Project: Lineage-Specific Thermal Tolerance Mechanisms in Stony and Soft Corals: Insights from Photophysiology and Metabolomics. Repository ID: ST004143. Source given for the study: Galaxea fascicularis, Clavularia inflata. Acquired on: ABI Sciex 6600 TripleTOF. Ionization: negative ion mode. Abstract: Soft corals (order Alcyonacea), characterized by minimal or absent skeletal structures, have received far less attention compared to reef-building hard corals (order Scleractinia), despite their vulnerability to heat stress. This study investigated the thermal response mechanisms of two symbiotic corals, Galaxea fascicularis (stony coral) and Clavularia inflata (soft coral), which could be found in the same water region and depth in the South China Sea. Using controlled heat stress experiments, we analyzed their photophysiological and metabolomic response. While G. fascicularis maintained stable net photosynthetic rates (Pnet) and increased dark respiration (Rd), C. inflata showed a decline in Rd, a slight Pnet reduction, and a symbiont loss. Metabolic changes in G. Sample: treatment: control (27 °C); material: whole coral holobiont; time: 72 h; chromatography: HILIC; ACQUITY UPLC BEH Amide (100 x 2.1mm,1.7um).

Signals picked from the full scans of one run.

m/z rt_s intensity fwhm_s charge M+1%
133.041 138 9.2e5 34 - -
93.046 138 8.0e5 11 - -
224.093 138 7.2e5 4 - -
242.176 138 7.0e5 11 - -
366.131 138 6.8e5 12 - -
117.021 139 3.8e6 51 - -
165.092 139 2.7e6 15 - -
330.083 139 2.0e6 7 - -
312.073 139 1.7e6 6 - -
628.289 139 1.4e6 5 - -
555.240 139 1.1e6 5 - -
268.083 139 8.1e5 5 - -
577.268 139 7.3e5 4 - -
309.135 139 6.5e6 16 - -
353.233 139 5.7e6 22 1 24
930.610 139 4.8e6 3 1 67
913.595 139 3.4e6 3 1 67
224.068 139 2.8e6 20 - -
527.371 139 1.2e6 3 - -
81.046 139 7.8e5 11 - -
240.052 139 7.1e5 5 - -
359.100 139 7.0e5 9 - -
508.413 140 1.4e6 4 - -
510.461 140 9.8e5 5 - -
1017.526 140 9.2e5 5 1 78
542.199 140 8.6e5 4 - -
284.125 140 4.0e6 9 - -
120.020 140 1.9e6 46 - -
136.052 140 1.1e6 40 - -
277.217 140 1.1e6 20 - -
506.397 140 9.8e5 3 - -
710.524 141 8.2e6 3 1 36
779.581 141 3.4e6 7 - -
257.114 141 2.5e6 10 - -
467.386 141 2.3e6 5 - -
478.295 141 2.1e6 6 - -
868.647 141 1.6e6 5 1 75
464.287 141 1.4e6 19 - -
255.088 141 1.4e6 8 - -
74.025 141 1.2e6 35 - -
376.035 141 1.1e6 7 - -
851.627 141 1.1e6 3 - -
152.047 141 7.7e5 18 - -
186.078 141 7.6e5 10 - -
936.632 141 7.4e5 5 - -
794.608 142 6.7e6 5 1 55
494.397 142 5.4e6 5 1 28
735.534 142 5.1e6 5 - -
857.602 142 4.5e6 6 - -
778.576 142 4.2e6 7 - -
86.008 142 3.1e6 44 - -
852.615 142 2.9e6 7 - -
898.628 142 2.8e6 5 1 47
709.518 142 2.6e6 5 - -
830.584 142 2.4e6 6 1 58
864.623 142 2.3e6 5 1 54
880.619 142 2.2e6 5 1 49
821.620 142 2.2e6 5 1 54
835.600 142 1.6e6 6 1 69
978.717 142 1.1e6 3 - -
861.629 142 1.0e6 3 - -
182.047 142 9.8e5 9 - -
179.071 142 9.5e5 19 - -
80.034 142 7.5e5 11 - -
173.047 142 7.1e5 19 - -
491.315 142 7.1e5 13 - -
997.556 142 5.7e6 6 1 61
764.561 142 4.1e6 5 1 50
669.498 142 2.7e6 3 - -
856.601 142 2.1e6 5 - -
94.960 142 1.8e6 4 - -
86.733 142 1.3e6 5 - -
873.622 142 1.2e6 11 - -
93.069 142 1.2e6 5 - -
939.607 142 1.2e6 4 - -
792.592 142 1.1e6 5 - -
96.057 142 1.0e6 34 - -
95.071 142 8.7e5 3 - -
433.309 142 8.1e5 3 - -
766.576 143 1.2e7 5 1 48
823.597 143 1.0e7 5 1 61
736.533 143 1.0e7 5 1 54
510.173 143 8.3e6 35 1 30
556.215 143 5.9e6 6 1 29
303.233 143 3.7e6 6 1 21
682.493 143 3.3e6 3 - -
238.012 143 2.8e6 14 - -
95.025 143 2.6e6 47 - -
748.529 143 2.4e6 4 1 65
83.395 143 2.1e6 5 - -
866.633 143 1.8e6 5 1 73
133.052 143 1.7e6 45 - -
721.519 143 1.4e6 3 - -
266.151 143 1.2e6 5 - -
940.611 143 1.1e6 6 - -
850.610 143 1.1e6 3 - -
83.506 143 9.3e5 3 - -
195.067 143 8.1e5 22 - -
147.068 143 7.9e5 7 - -
87.020 144 1.0e7 17 - -
809.583 144 8.2e6 4 1 43
142.087 144 3.3e6 17 - -
524.189 144 2.4e6 26 - -
722.518 144 2.3e6 5 - -
478.365 144 2.3e6 4 - -
243.099 144 2.2e6 4 - -
669.445 144 2.2e6 5 - -
270.110 144 2.1e6 7 - -
437.339 144 1.9e6 6 - -
249.078 144 1.3e6 4 - -
708.509 144 9.4e5 3 - -
793.593 144 9.3e5 3 - -
238.066 144 8.8e5 5 - -
462.335 144 8.3e5 5 - -
138.031 144 7.4e5 22 - -
153.031 144 7.2e5 12 - -
191.046 144 6.5e5 3 - -
784.574 144 6.6e6 3 1 53
159.103 144 6.5e6 18 - -
842.597 144 6.3e6 3 1 36
122.036 144 2.7e6 51 - -
739.514 144 2.5e6 3 - -
113.036 144 2.4e6 41 - -
740.520 144 1.9e6 3 - -
845.594 144 1.7e6 3 - -
451.355 144 1.7e6 5 - -
142.041 144 1.6e6 61 - -
169.098 144 1.5e6 17 - -
497.167 144 1.5e6 9 - -
327.233 144 1.4e6 7 - -
806.608 144 1.2e6 7 1 71
124.004 144 1.2e6 8 - -
621.389 144 1.2e6 3 - -
788.519 144 1.0e6 6 - -
126.056 144 1.0e6 32 - -
707.503 144 1.0e6 3 - -
128.035 144 1.0e6 34 - -
112.004 144 8.0e5 6 - -
439.354 145 9.8e6 3 1 34
157.052 145 2.6e6 44 - -
969.522 145 2.5e6 5 - -
902.612 145 1.3e6 4 - -
144.057 145 1.1e6 43 - -
133.016 145 1.0e6 37 - -
463.283 146 4.4e6 20 - -
780.522 146 3.3e6 4 1 53
808.586 146 2.8e6 3 - -
126.905 146 2.1e6 22 - -
738.543 146 2.1e6 7 - -
667.410 146 1.7e6 6 - -
171.068 146 1.3e6 45 - -
637.288 146 1.3e6 10 - -
686.478 146 9.5e5 4 - -
855.584 146 8.4e5 10 - -
828.574 146 7.4e5 3 - -
148.052 146 6.8e5 15 - -
211.098 146 6.5e5 3 - -
956.546 146 6.6e6 16 - -
764.524 146 3.3e6 4 1 42
1017.579 146 3.1e6 15 - -
481.293 146 3.0e6 17 1 29
241.072 146 2.9e6 5 1 24
541.266 146 1.8e6 25 - -
97.041 146 1.6e6 39 - -
794.568 146 1.5e6 4 - -
1016.567 146 1.4e6 15 - -
172.063 146 1.4e6 63 - -
145.052 146 1.3e6 46 - -
96.045 146 1.2e6 38 - -
409.307 146 1.2e6 5 - -
555.341 146 1.2e6 11 - -
555.229 146 1.2e6 19 - -
110.940 146 7.8e5 11 - -
88.015 146 7.6e5 15 - -
159.043 146 7.1e5 17 - -
116.929 147 1.1e7 15 - -
469.294 147 1.9e6 13 - -
787.514 147 1.4e6 15 - -
555.240 147 9.0e5 9 - -
172.958 147 8.5e5 13 - -
991.517 147 8.3e5 3 - -
107.044 147 7.7e5 15 - -
378.094 147 7.2e5 15 - -
275.006 147 7.0e5 3 - -
175.051 147 6.7e5 19 - -
208.063 147 6.6e5 21 - -
93.009 148 1.4e7 43 - -
135.020 148 1.1e7 40 - -
89.015 148 1.0e7 40 - -
491.223 148 2.5e6 6 - -
115.030 148 2.0e6 43 - -
156.057 148 1.3e6 39 - -
74.004 148 9.7e5 22 - -
216.981 148 9.4e5 22 - -
555.331 148 8.7e5 7 - -
121.041 148 8.3e5 18 - -
164.047 148 7.7e5 28 - -
766.539 148 1.0e7 4 1 50
411.323 148 7.9e6 3 1 27
489.347 148 7.5e6 3 - -
870.624 148 6.4e6 3 1 45
462.336 148 5.2e6 3 1 26
853.609 148 4.2e6 3 - -
796.587 148 4.1e6 3 1 55
105.046 148 3.9e6 37 - -
115.051 148 2.4e6 37 - -
725.513 148 1.8e6 3 - -
1018.588 148 1.2e6 13 - -
989.550 148 1.2e6 9 1 55
231.016 148 7.8e5 7 - -
929.527 149 6.2e6 10 1 53
796.513 149 2.0e6 4 1 47
991.571 149 1.9e6 7 - -
495.310 149 1.8e6 3 - -
154.948 149 7.7e5 7 - -
931.542 150 1.1e7 9 1 60
431.167 150 1.1e7 13 1 21
82.041 150 4.7e6 39 - -
673.345 150 4.5e6 11 1 41
360.039 150 2.5e6 7 - -
415.146 150 2.0e6 14 - -
528.257 150 1.6e6 13 - -
277.217 150 1.4e6 12 - -
542.200 150 1.3e6 3 - -
587.505 150 1.1e6 4 - -
275.202 150 5.6e6 12 1 21
301.217 150 5.5e6 14 1 21
397.135 150 4.7e6 13 1 19
812.583 150 3.4e6 5 1 47
869.603 150 3.2e6 5 - -
496.158 150 1.6e6 20 - -
810.565 150 1.5e6 7 - -
655.334 150 1.4e6 11 - -
681.350 150 1.1e6 13 - -
936.576 150 1.1e6 9 1 79
279.233 150 1.1e6 12 - -
183.016 150 8.2e5 7 - -
943.544 150 7.4e5 7 - -
782.535 151 1.1e7 5 1 48
99.009 151 5.0e6 13 - -
886.619 151 4.2e6 4 1 51
129.056 151 2.5e6 13 - -
559.474 151 2.1e6 5 1 43
119.025 151 1.7e6 51 - -
193.087 151 1.6e6 13 - -
547.473 151 1.4e6 4 - -
467.242 151 1.4e6 15 - -
246.008 151 1.3e6 30 - -
741.508 151 1.2e6 3 - -
953.526 151 1.1e6 7 - -
796.551 151 9.8e5 3 - -
139.051 151 9.2e5 39 - -
571.474 151 9.0e5 5 - -
992.571 151 8.4e5 6 - -
136.023 151 8.3e5 11 - -
911.572 151 7.6e5 6 - -
399.141 152 3.6e6 15 - -
725.211 152 2.8e6 5 1 61
480.310 152 2.4e6 4 - -
86.025 152 1.7e6 41 - -
449.231 152 1.7e6 16 - -
872.604 152 1.3e6 3 - -
132.057 152 1.2e6 36 - -
210.041 152 1.0e6 41 - -
125.036 152 9.7e5 42 - -
863.496 152 9.2e5 5 - -
85.008 152 8.9e5 9 - -
1013.543 152 8.6e5 7 - -
437.268 152 8.4e5 5 - -
799.531 152 8.3e5 12 - -
174.042 152 8.1e5 9 - -
186.031 152 7.8e5 5 - -
281.089 152 7.8e5 3 - -
94.013 152 7.6e5 14 - -
73.041 152 7.2e5 9 - -
246.062 152 7.1e5 10 - -
77.015 152 6.7e5 27 - -
205.062 152 4.3e6 4 - -
571.280 152 3.0e6 6 1 34
342.034 152 2.5e6 5 1 28
311.296 152 2.5e6 7 - -
465.299 152 2.3e6 14 1 31
418.021 152 2.0e6 4 - -
549.489 152 1.7e6 5 1 44
267.047 152 1.5e6 4 - -
865.511 152 1.4e6 7 1 54
565.521 152 1.3e6 5 - -
519.442 152 1.2e6 4 - -
320.053 152 1.1e6 3 - -
402.043 152 1.0e6 4 - -
159.020 152 9.6e5 7 - -
366.131 152 8.7e5 20 - -
855.583 152 7.9e5 3 - -
223.073 152 7.5e5 13 - -
98.036 152 7.4e5 16 - -
915.559 152 6.9e5 5 - -
627.285 153 9.3e6 5 1 35
607.184 153 4.3e6 7 1 60
535.474 153 3.2e6 5 1 42
551.505 153 2.9e6 5 1 45
204.051 153 2.8e6 5 - -
286.042 153 2.6e6 4 - -
812.243 153 2.4e6 4 1 73
935.571 153 2.1e6 9 - -
734.550 153 1.8e6 5 1 56
533.458 153 1.7e6 5 - -
174.993 153 1.6e6 11 - -
297.280 153 1.6e6 5 - -
675.359 153 1.4e6 9 - -
563.505 153 1.2e6 4 - -
781.523 153 1.2e6 3 - -
585.490 153 1.1e6 6 - -
561.489 153 1.0e6 7 - -
163.051 153 9.9e5 34 - -
531.168 153 9.6e5 6 - -
124.003 153 9.2e5 11 - -
145.015 153 7.8e5 5 - -
703.172 153 7.3e5 5 - -
133.004 153 7.0e5 4 - -
103.018 153 6.8e5 6 - -
198.078 153 6.6e5 5 - -
783.216 153 6.5e5 3 - -
537.489 154 9.0e6 4 1 38
255.233 154 4.0e6 34 1 19
521.458 154 3.5e6 6 1 37
283.264 154 3.4e6 9 1 27
199.988 154 2.7e6 11 - -
650.190 154 2.0e6 7 1 48
168.016 154 1.8e6 13 - -
581.298 154 1.7e6 9 - -
185.011 154 1.5e6 24 - -
166.995 154 1.0e6 10 - -
671.329 154 9.7e5 6 - -
839.496 154 9.5e5 4 - -
93.046 154 8.6e5 5 - -
187.010 154 7.0e5 5 - -
400.144 154 6.4e5 10 - -
184.010 154 9.3e6 11 - -
523.474 154 8.1e6 5 1 36
171.103 154 5.3e6 7 - -
80.917 154 4.5e6 3 - -
78.919 154 4.5e6 4 - -
182.050 154 3.5e6 5 - -
225.055 154 3.3e6 5 - -
206.046 154 1.9e6 13 - -
330.083 154 1.8e6 5 - -
505.258 154 1.7e6 3 - -
391.262 154 1.6e6 3 - -
186.008 154 1.5e6 12 - -
229.005 154 1.4e6 8 - -
505.427 154 1.2e6 3 - -
494.430 154 1.1e6 4 - -
126.020 154 1.0e6 32 - -
557.458 154 1.0e6 7 - -
269.249 154 8.9e5 7 - -
359.015 154 8.8e5 6 - -
95.952 154 8.4e5 3 - -
106.041 155 1.2e7 42 - -
509.458 155 1.0e7 4 1 38
483.274 155 8.1e6 3 1 27
237.055 155 6.8e6 4 - -
141.017 155 4.8e6 28 - -
242.071 155 3.9e6 5 - -
507.442 155 3.5e6 6 1 42
118.041 155 2.6e6 42 - -
128.072 155 2.0e6 6 - -
798.528 155 1.8e6 35 - -
312.073 155 1.5e6 5 - -
467.411 155 1.4e6 7 - -
1009.590 155 1.4e6 3 - -
141.031 155 1.3e6 5 - -
155.083 155 1.1e6 7 - -
609.185 155 1.0e6 4 - -
268.083 155 8.4e5 3 - -
138.031 155 8.0e5 4 - -
198.041 155 7.4e5 4 - -
116.025 156 1.0e7 106 - -
535.304 156 9.8e6 3 1 31
194.049 156 9.1e6 5 - -
96.960 156 7.8e6 5 - -
495.442 156 6.2e6 5 1 36
130.041 156 4.9e6 45 - -
79.957 156 1.4e6 12 - -
479.411 156 1.3e6 5 - -
245.043 156 1.3e6 3 - -
146.036 156 8.2e5 16 - -
140.025 156 8.2e5 7 - -
144.020 156 8.1e5 10 - -
1039.554 156 6.7e5 12 - -
114.936 156 6.7e5 7 - -
147.068 156 6.7e5 5 - -
983.575 156 3.2e6 4 1 69
493.427 156 2.3e6 6 - -
218.026 156 2.0e6 5 - -
1045.562 156 1.4e6 3 1 78
955.543 157 1.1e7 16 - -
699.360 157 6.3e6 15 1 37
481.426 157 5.3e6 4 1 34
507.320 157 3.8e6 3 - -
232.023 157 3.6e6 4 - -
